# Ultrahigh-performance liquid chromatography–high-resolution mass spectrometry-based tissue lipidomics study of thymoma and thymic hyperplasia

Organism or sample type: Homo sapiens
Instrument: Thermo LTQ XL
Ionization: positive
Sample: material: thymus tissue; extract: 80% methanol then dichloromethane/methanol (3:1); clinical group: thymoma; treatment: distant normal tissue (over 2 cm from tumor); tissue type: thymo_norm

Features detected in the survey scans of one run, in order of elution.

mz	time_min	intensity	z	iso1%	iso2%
951.802	15.22	1.3e4	-	-	-
834.676	15.22	6.2e3	1	80	-
935.288	15.22	4.9e3	-	-	-
670.595	15.22	4.2e3	-	-	-
976.813	15.24	1.2e4	-	-	-
768.669	15.24	1.1e4	1	49	-
796.701	15.24	9.5e3	-	-	-
643.632	15.24	8.3e3	-	-	-
640.621	15.24	6.8e3	1	44	-
620.632	15.26	3.1e4	1	40	-
560.574	15.26	3.0e4	1	33	-
637.658	15.26	1.4e4	1	43	-
577.600	15.26	6.5e3	-	-	-
240.268	15.26	4.7e3	-	-	-
874.649	15.26	4.6e3	-	-	-
663.673	15.26	4.6e3	1	53	-
102.126	15.27	9.8e3	-	-	-
586.590	15.27	8.6e3	-	-	-
665.689	15.27	8.2e3	1	42	-
198.708	15.27	6.5e3	-	-	-
852.726	15.27	6.0e3	-	-	-
121.120	15.27	5.2e3	-	-	-
1003.836	15.27	3.8e3	-	-	-
624.626	15.29	3.1e4	1	36	-
1072.324	15.29	4.6e3	-	-	-
962.778	15.29	4.4e3	-	-	-
878.741	15.31	1.0e4	-	-	-
586.538	15.31	6.0e3	-	-	-
848.731	15.31	5.3e3	1	60	-
936.728	15.31	4.9e3	-	-	-
261.065	15.31	4.4e3	-	-	-
925.687	15.31	4.2e3	-	-	-
139.122	15.31	4.2e3	-	-	-
142.086	15.31	3.9e3	-	-	-
810.678	15.31	3.7e3	-	-	-
958.804	15.32	4.9e4	1	50	-
715.584	15.32	1.4e4	1	54	-
599.578	15.32	1.1e4	-	-	-
990.809	15.32	4.7e3	-	-	-
824.694	15.32	3.7e3	-	-	-
904.758	15.34	6.6e4	1	47	-
930.773	15.34	4.9e4	1	53	-
909.712	15.34	1.0e4	-	-	-
856.711	15.34	8.4e3	1	66	-
813.680	15.34	7.0e3	-	-	-
696.611	15.34	6.7e3	1	38	-
722.627	15.34	5.3e3	-	-	-
596.596	15.36	3.9e4	1	35	-
960.819	15.36	3.2e4	-	-	-
760.642	15.36	1.5e4	-	-	-
879.744	15.36	9.4e3	-	-	-
668.652	15.36	9.3e3	1	42	-
860.730	15.36	7.9e3	-	-	-
935.727	15.36	5.4e3	-	-	-
881.761	15.36	5.1e3	-	-	-
937.746	15.36	4.2e3	-	-	-
681.684	15.37	1.6e4	1	34	-
862.746	15.37	1.5e4	1	65	-
908.788	15.37	1.1e4	1	80	-
880.711	15.37	8.5e3	1	77	-
911.728	15.37	7.1e3	1	54	-
782.684	15.37	5.0e3	-	-	-
893.718	15.39	1.4e4	1	50	-
804.681	15.39	5.0e3	1	68	-
984.819	15.39	4.7e3	-	-	-
607.560	15.39	4.4e3	-	-	-
406.327	15.39	4.4e3	-	-	-
910.716	15.39	4.3e3	-	-	-
877.865	15.39	4.0e3	-	-	-
130.049	15.39	3.7e3	-	-	-
676.657	15.39	3.6e3	-	-	-
146.117	15.39	3.6e3	-	-	-
919.733	15.41	1.1e4	1	64	-
964.794	15.41	8.1e3	1	74	-
151.096	15.41	7.6e3	-	-	-
775.273	15.41	7.5e3	1	49	-
732.828	15.41	6.8e3	1	57	-
761.645	15.41	6.6e3	-	-	-
158.117	15.41	5.5e3	-	-	-
937.824	15.41	4.3e3	-	-	-
647.556	15.42	4.1e4	1	38	6
961.822	15.42	2.0e4	1	32	-
663.530	15.42	7.0e3	1	44	-
884.854	15.42	5.3e3	-	-	-
694.632	15.42	4.9e3	-	-	-
695.537	15.42	4.8e3	-	-	-
666.638	15.42	4.7e3	-	-	-
918.737	15.42	4.4e3	-	-	-
608.595	15.42	4.3e3	-	-	-
938.746	15.42	3.8e3	-	-	-
918.798	15.44	1.3e4	1	23	24
668.616	15.44	8.5e3	1	40	-
607.566	15.44	6.2e3	1	49	-
853.726	15.44	5.9e3	-	-	-
712.642	15.46	3.3e4	1	45	-
664.657	15.46	4.6e3	-	-	-
101.644	15.46	4.4e3	-	-	-
684.611	15.47	6.2e4	1	32	7
940.793	15.47	3.5e4	1	63	-
121.124	15.47	7.4e3	-	-	-
729.600	15.47	4.9e3	1	66	-
946.803	15.47	3.8e3	-	-	-
936.711	15.47	3.6e3	-	-	-
198.705	15.49	7.2e3	-	-	-
826.711	15.49	4.2e3	-	-	-
1177.810	15.51	2.0e4	1	60	-
679.705	15.51	1.7e4	1	40	-
874.320	15.51	1.4e4	1	71	57
608.631	15.51	8.5e3	-	-	-
282.279	15.51	8.2e3	-	-	-
872.706	15.51	5.6e3	-	-	-
774.657	15.51	5.3e3	-	-	-
992.825	15.51	4.9e3	-	-	-
917.717	15.51	4.7e3	-	-	-
370.294	15.51	3.5e3	-	-	-
886.746	15.52	2.9e4	1	56	-
710.627	15.52	2.8e4	1	43	-
837.734	15.52	5.9e3	-	-	-
846.690	15.52	4.5e3	-	-	-
275.117	15.52	4.3e3	-	-	-
736.643	15.54	7.2e4	1	45	-
764.674	15.54	5.6e4	1	50	11
833.840	15.54	1.4e4	1	63	-
891.702	15.54	3.7e3	-	-	-
158.081	15.56	1.1e4	-	-	-
198.713	15.56	5.0e3	-	-	-
892.781	15.57	8.9e3	-	-	-
121.124	15.57	5.6e3	-	-	-
980.274	15.59	1.6e4	1	88	68
118.122	15.59	6.5e3	-	-	-
648.459	15.59	4.0e3	-	-	-
413.265	15.59	4.0e3	-	-	-
843.729	15.61	5.1e4	1	42	12
762.658	15.61	2.8e4	1	53	-
790.689	15.61	2.0e4	1	57	-
672.624	15.61	1.6e4	1	48	-
196.823	15.61	9.7e3	-	-	-
150.112	15.61	4.3e3	-	-	-
265.195	15.61	3.9e3	-	-	-
695.701	15.62	4.6e4	1	36	8
788.674	15.62	3.8e4	1	51	-
632.630	15.62	1.3e4	1	45	-
966.810	15.62	9.3e3	1	76	-
911.726	15.62	5.5e3	1	62	-
978.829	15.62	4.7e3	1	60	-
300.201	15.62	3.8e3	-	-	-
965.929	15.62	3.7e3	-	-	-
906.773	15.64	5.3e4	1	51	-
934.804	15.64	5.0e4	1	58	19
560.574	15.64	1.3e4	1	42	-
817.708	15.64	1.2e4	-	-	-
880.757	15.64	1.0e4	1	68	-
721.574	15.64	9.8e3	1	43	-
732.613	15.64	8.4e3	-	-	-
797.703	15.64	5.4e3	-	-	-
911.736	15.64	5.4e3	1	63	-
134.986	15.64	3.7e3	-	-	-
517.427	15.64	3.7e3	-	-	-
908.256	15.64	3.6e3	-	-	-
772.681	15.66	3.7e3	-	-	-
869.720	15.66	3.7e3	1	72	-
221.060	15.67	3.0e4	-	-	-
830.660	15.67	9.7e3	1	40	-
824.731	15.69	6.8e3	-	-	-
855.741	15.69	5.0e3	-	-	-
114.054	15.69	4.5e3	-	-	-
840.688	15.69	4.1e3	-	-	-
137.045	15.71	6.4e4	-	-	-
814.689	15.71	6.0e4	-	-	-
842.720	15.71	3.3e4	-	-	-
864.762	15.71	2.4e4	1	57	16
698.627	15.71	9.4e3	1	34	-
836.731	15.71	8.7e3	-	-	-
725.646	15.71	7.7e3	-	-	-
273.493	15.71	6.9e3	-	-	-
712.677	15.71	3.9e3	-	-	-
819.643	15.71	3.8e3	-	-	-
960.819	15.72	3.1e4	1	67	-
196.823	15.72	1.1e4	-	-	-
760.860	15.72	8.4e3	1	49	-
864.705	15.72	5.5e3	1	72	59
109.075	15.72	4.7e3	-	-	-
937.743	15.72	4.4e3	1	71	-
198.703	15.72	4.3e3	-	-	-
902.777	15.72	4.0e3	1	69	-
986.833	15.72	4.0e3	-	-	-
205.074	15.72	3.8e3	-	-	-
618.204	15.72	3.5e3	-	-	-
895.734	15.74	1.4e4	1	63	-
114.065	15.74	1.2e4	-	-	-
968.824	15.74	8.7e3	1	63	-
406.327	15.74	4.7e3	-	-	-
588.605	15.76	1.5e4	1	43	-
724.642	15.76	1.4e4	-	-	-
921.748	15.76	1.0e4	-	-	-
936.817	15.76	8.0e3	-	-	-
665.689	15.76	6.9e3	-	-	-
994.841	15.76	4.3e3	-	-	-
268.299	15.76	4.2e3	-	-	-
123.091	15.76	4.1e3	-	-	-
